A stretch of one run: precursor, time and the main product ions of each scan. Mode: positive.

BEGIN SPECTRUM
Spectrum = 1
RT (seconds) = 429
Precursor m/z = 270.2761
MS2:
(253.1350, 545); (228.2296, 605); (208.9956, 666); (203.0553, 848); (198.0905, 515)
(188.0932, 726); (181.1662, 697); (172.0718, 666); (134.1034, 787); (113.1364, 636)
(102.0921, 757); (84.0808, 999)
END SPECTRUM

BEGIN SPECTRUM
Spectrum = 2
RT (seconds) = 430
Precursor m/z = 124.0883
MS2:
(124.0874, 999); (116.9739, 26); (115.9658, 40); (84.0453, 46); (83.0627, 76)
END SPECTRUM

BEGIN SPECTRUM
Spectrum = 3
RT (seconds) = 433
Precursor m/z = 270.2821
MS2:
(270.2813, 999); (266.2317, 88); (229.0414, 140); (228.2330, 68); (228.2110, 132)
(212.1059, 80); (191.9912, 84); (189.1097, 80); (172.9768, 84); (165.0880, 104)
(150.9708, 148); (147.0114, 100); (110.0409, 84); (103.0540, 76); (98.0819, 64)
END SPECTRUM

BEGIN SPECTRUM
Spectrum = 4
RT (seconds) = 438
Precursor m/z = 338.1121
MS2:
(338.1139, 999); (319.2836, 194); (318.2478, 65); (220.9621, 84); (213.8580, 76)
(190.1236, 68); (175.1722, 129); (136.0098, 80); (132.9917, 114); (119.0445, 80)
(83.0850, 95)
END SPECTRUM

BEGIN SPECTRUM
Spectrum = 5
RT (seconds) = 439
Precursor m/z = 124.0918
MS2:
(108.4310, 999); (84.0433, 617)
END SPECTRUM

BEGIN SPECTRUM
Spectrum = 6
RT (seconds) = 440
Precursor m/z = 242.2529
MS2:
(226.1797, 718); (127.1447, 999); (85.1003, 781); (83.0855, 593)
END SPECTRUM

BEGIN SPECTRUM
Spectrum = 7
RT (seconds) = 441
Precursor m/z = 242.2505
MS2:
(225.1306, 999); (145.0687, 962)
END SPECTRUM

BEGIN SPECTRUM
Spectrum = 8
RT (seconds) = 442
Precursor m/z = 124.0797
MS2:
(107.0574, 999); (99.9501, 884)
END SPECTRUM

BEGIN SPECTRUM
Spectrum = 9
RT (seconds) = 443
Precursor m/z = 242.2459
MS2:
(242.2436, 999); (182.1203, 309)
END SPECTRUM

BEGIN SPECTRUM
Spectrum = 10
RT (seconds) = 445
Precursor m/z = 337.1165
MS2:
(335.3058, 526); (335.2085, 578); (254.1717, 999); (243.2363, 421); (240.0993, 421)
(140.0521, 657); (109.1024, 762)
END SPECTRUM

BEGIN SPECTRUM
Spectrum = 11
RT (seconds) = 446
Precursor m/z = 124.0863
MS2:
(124.0868, 999); (79.0452, 36)
END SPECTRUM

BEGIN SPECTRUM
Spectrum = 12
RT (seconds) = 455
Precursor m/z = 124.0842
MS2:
(124.0870, 999); (124.0433, 96); (123.0950, 111)
END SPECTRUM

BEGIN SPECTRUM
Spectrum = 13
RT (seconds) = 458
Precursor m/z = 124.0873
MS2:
(124.0876, 999); (116.9468, 24); (116.9153, 17); (115.9659, 18); (114.1080, 20)
(83.0534, 28)
END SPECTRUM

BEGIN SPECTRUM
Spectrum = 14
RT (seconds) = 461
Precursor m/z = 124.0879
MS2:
(124.0866, 999); (107.0627, 26); (84.0582, 41); (83.0633, 24)
END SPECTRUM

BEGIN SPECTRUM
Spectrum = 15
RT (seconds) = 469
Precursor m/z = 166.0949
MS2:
(166.0959, 999); (149.0775, 65); (125.0895, 137); (125.0711, 62); (124.0861, 395)
(83.0298, 38)
END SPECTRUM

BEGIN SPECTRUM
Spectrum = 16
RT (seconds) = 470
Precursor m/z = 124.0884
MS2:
(124.0866, 999); (116.9811, 23); (107.0860, 21); (83.0523, 24)
END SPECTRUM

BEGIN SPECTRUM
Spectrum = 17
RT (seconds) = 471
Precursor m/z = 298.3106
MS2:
(298.3099, 999); (278.9894, 30); (261.2225, 43); (257.2613, 36); (256.2609, 143)
(256.1134, 52); (255.1065, 48); (252.8480, 32); (243.2147, 39); (231.1145, 59)
(185.1013, 71); (184.8882, 95); (184.0723, 45); (111.1143, 36); (102.0891, 71)
END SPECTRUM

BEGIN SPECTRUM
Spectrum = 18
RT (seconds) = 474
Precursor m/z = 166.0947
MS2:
(166.0979, 999); (125.0730, 109); (124.0863, 498); (122.0705, 41); (108.0448, 63)
(84.9589, 36); (84.0462, 59); (83.0617, 45); (80.9564, 72)
END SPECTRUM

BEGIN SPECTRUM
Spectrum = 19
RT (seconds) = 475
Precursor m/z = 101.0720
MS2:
(101.0709, 999); (100.5119, 99); (100.1131, 93); (100.0771, 72)
END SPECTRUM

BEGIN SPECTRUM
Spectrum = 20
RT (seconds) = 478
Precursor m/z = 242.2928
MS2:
(116.9698, 793); (85.1020, 999)
END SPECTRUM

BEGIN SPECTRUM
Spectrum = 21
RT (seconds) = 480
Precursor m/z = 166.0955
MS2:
(166.0974, 999); (148.0758, 43); (133.9772, 43); (125.0887, 71); (124.0865, 800)
(121.0635, 71); (120.0813, 78); (109.0809, 43); (107.0557, 39); (83.0662, 50)
(80.9486, 52)
END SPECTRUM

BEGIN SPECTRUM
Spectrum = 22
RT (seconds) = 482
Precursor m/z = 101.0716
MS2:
(101.0724, 999); (89.0029, 100)
END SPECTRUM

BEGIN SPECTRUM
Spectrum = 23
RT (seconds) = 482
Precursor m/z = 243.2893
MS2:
(243.2900, 999); (226.1830, 388); (210.8788, 472); (174.1057, 319); (152.9687, 291)
(94.0674, 347)
END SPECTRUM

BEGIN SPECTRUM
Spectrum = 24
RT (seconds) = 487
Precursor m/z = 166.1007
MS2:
(148.0848, 82); (125.0913, 130); (124.0867, 999)
END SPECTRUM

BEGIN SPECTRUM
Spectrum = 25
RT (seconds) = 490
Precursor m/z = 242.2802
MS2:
(242.2842, 999); (236.8785, 49); (185.8796, 57); (184.8883, 47); (177.0656, 67)
(160.1117, 69); (113.1303, 92)
END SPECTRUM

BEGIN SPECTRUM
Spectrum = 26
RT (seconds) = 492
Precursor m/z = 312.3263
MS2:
(312.3292, 999); (310.3274, 61); (288.7257, 49); (277.2142, 35); (270.2912, 84)
(270.1423, 46); (251.1938, 30); (249.0031, 33); (228.8992, 35); (200.8599, 33)
(184.8843, 53); (173.9884, 46); (172.1006, 42); (153.1622, 46); (149.0690, 56)
END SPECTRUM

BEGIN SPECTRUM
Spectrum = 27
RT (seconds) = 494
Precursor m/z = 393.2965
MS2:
(393.2938, 765); (391.2742, 82); (385.8321, 72); (344.9902, 67); (282.1724, 72)
(279.1609, 41); (266.9221, 51); (237.1429, 64); (235.1207, 59); (212.1065, 49)
(197.0391, 56); (184.8855, 56); (184.0781, 82); (167.0338, 110); (151.0126, 64)
(150.0247, 54); (149.0234, 999); (135.1223, 62); (134.9982, 59); (82.9441, 98)
(80.9474, 131)
END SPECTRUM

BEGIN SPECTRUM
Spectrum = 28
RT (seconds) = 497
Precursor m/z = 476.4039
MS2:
(476.4052, 999); (474.3185, 120); (436.9895, 100); (434.7494, 76); (417.2438, 124)
(406.7213, 62); (388.8572, 62); (361.1934, 141); (352.9182, 76); (347.7897, 58)
(346.7857, 62); (343.1835, 76); (337.1071, 65); (333.1628, 89); (323.1673, 117)
(306.9670, 86); (306.1191, 69); (300.0626, 86); (244.8586, 86); (243.0990, 82)
(242.9530, 55); (233.1656, 110); (226.9474, 89); (184.8853, 69); (147.1198, 72)
(140.0678, 113); (82.9479, 79); (80.9504, 65)
END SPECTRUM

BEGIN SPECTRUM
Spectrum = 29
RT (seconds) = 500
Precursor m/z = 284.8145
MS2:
(284.8157, 799); (283.2793, 685); (283.0998, 628); (251.9052, 942); (246.9045, 828)
(244.0616, 571); (240.8758, 970); (240.1475, 999); (233.8972, 828); (230.8663, 742)
(174.0581, 885); (164.0580, 571); (148.9330, 514); (142.9777, 685); (115.0937, 770)
(109.1027, 685); (107.9663, 457); (90.9763, 685); (83.0872, 657); (82.9475, 571)
(80.9470, 485)
END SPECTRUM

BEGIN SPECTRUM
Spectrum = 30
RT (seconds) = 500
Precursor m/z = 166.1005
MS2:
(166.0966, 999); (125.0853, 53); (125.0708, 49); (124.0879, 684); (119.9553, 36)
(83.0616, 53)
END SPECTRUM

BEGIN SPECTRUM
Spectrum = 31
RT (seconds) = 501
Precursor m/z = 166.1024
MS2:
(148.0860, 83); (126.0691, 42); (125.0816, 136); (124.0873, 999); (121.0826, 57)
(107.0637, 72); (81.0423, 66)
END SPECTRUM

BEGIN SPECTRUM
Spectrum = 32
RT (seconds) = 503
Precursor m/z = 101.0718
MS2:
(101.0720, 999); (83.0803, 67)
END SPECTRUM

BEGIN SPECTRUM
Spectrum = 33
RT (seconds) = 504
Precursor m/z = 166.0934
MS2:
(166.0973, 765); (150.0936, 72); (148.0883, 190); (142.9652, 64); (125.0896, 88)
(124.0874, 999); (123.0942, 46); (120.0798, 103); (109.0772, 75); (85.0439, 70)
(80.9481, 44)
END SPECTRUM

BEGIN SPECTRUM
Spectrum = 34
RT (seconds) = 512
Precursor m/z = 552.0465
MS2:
(552.0439, 999); (550.5460, 140); (548.4023, 70); (545.3605, 61); (535.5184, 72)
(477.2142, 66); (420.3132, 70); (409.2585, 70); (384.7297, 74); (313.2905, 63)
(302.7173, 98); (298.3450, 214); (296.3329, 66); (296.2636, 59); (295.2249, 72)
(282.2831, 94); (271.1557, 57); (265.1526, 70); (226.9463, 68); (215.1431, 96)
(186.1262, 94); (184.8956, 92); (175.1358, 81); (117.0924, 57)
END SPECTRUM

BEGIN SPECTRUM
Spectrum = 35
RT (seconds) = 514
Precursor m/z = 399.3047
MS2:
(399.3083, 999); (397.2214, 79); (393.9604, 73); (374.8271, 131); (365.1413, 64)
(358.9460, 76); (354.3742, 67); (353.7937, 49); (338.1108, 55); (284.8111, 55)
(281.1336, 61); (252.8750, 58); (245.1180, 52); (242.8633, 79); (227.2861, 70)
(223.0827, 64); (213.0508, 58); (208.9183, 52); (190.9063, 165); (188.9254, 95)
(185.8671, 58); (184.8862, 177); (175.0088, 49); (167.1437, 52); (122.8419, 86)
(80.9501, 58)
END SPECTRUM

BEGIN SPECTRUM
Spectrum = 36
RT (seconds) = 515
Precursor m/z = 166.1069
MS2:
(150.0565, 118); (148.0841, 52); (148.0629, 55); (127.0531, 46); (125.0773, 46)
(124.0874, 999); (124.0539, 71); (123.9388, 50); (108.0636, 64); (85.0413, 59)
(83.0619, 41)
END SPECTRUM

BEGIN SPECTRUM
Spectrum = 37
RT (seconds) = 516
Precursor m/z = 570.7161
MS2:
(570.7239, 999); (568.5608, 204); (568.3760, 285); (567.3731, 156); (551.0284, 145)
(545.8910, 193); (515.3838, 166); (505.6613, 118); (470.3633, 150); (446.7337, 161)
(412.1093, 129); (400.7383, 140); (362.9994, 161); (344.7655, 118); (342.7177, 161)
(337.1065, 140); (302.7114, 140); (262.1180, 129); (261.0706, 129); (252.8779, 129)
(242.8406, 156); (233.1826, 134); (219.9024, 118); (209.0883, 183); (192.9410, 118)
(190.8974, 134); (187.1541, 140); (185.8918, 129); (177.1087, 177); (167.1192, 150)
(165.9168, 118); (138.9365, 118); (133.0839, 118); (111.1203, 140)
END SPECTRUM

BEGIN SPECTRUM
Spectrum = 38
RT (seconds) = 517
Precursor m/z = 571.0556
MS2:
(571.0549, 999); (569.4243, 77); (546.7840, 57); (519.4537, 48); (496.7607, 53)
(492.0421, 66); (478.2639, 110); (441.2997, 51); (417.0771, 73); (410.8984, 57)
(384.1633, 48); (352.7996, 97); (313.6953, 57); (285.8148, 53); (268.8655, 53)
(264.2657, 66); (242.8551, 51); (235.9150, 59); (232.0618, 48); (213.0466, 77)
(195.0989, 62); (186.1261, 57); (185.8852, 99); (184.8913, 55); (175.1350, 86)
(157.1103, 101); (117.0932, 108); (115.0736, 66); (83.0891, 81); (83.0496, 51)
END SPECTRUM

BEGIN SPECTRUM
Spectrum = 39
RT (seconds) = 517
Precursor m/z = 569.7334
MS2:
(569.7362, 652); (566.5452, 428); (536.9169, 673); (513.8058, 469); (446.7261, 489)
(437.1766, 449); (404.0977, 449); (398.2183, 571); (370.1764, 449); (368.9921, 530)
(368.9336, 571); (360.9631, 428); (352.8920, 469); (341.8257, 469); (313.1929, 897)
(294.8697, 469); (241.1197, 550); (215.1327, 550); (197.1152, 550); (190.9007, 897)
(162.8958, 449); (158.9641, 428); (135.1026, 571); (115.0744, 999); (81.0320, 591)
END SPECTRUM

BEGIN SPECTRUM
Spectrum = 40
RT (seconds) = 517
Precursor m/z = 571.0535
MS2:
(571.0546, 999); (569.4466, 90); (568.4083, 37); (551.3818, 29); (548.8996, 29)
(529.5453, 32); (514.6942, 25); (502.4547, 38); (474.2755, 26); (443.1663, 24)
(424.7281, 55); (403.0877, 38); (402.9461, 25); (371.2477, 27); (371.1936, 25)
(267.1827, 29); (247.8292, 54); (232.0764, 26); (229.1463, 36); (226.9507, 48)
(215.1338, 30); (191.0127, 61); (179.0670, 32); (157.1009, 42); (148.9747, 27)
END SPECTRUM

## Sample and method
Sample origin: Homo sapiens
Instrument: impact
Material: feces
Clinical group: healthy
Extract: ethanol-water (9:1)
Method: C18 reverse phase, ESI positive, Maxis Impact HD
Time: day 0
Study: Malawi Legume Study
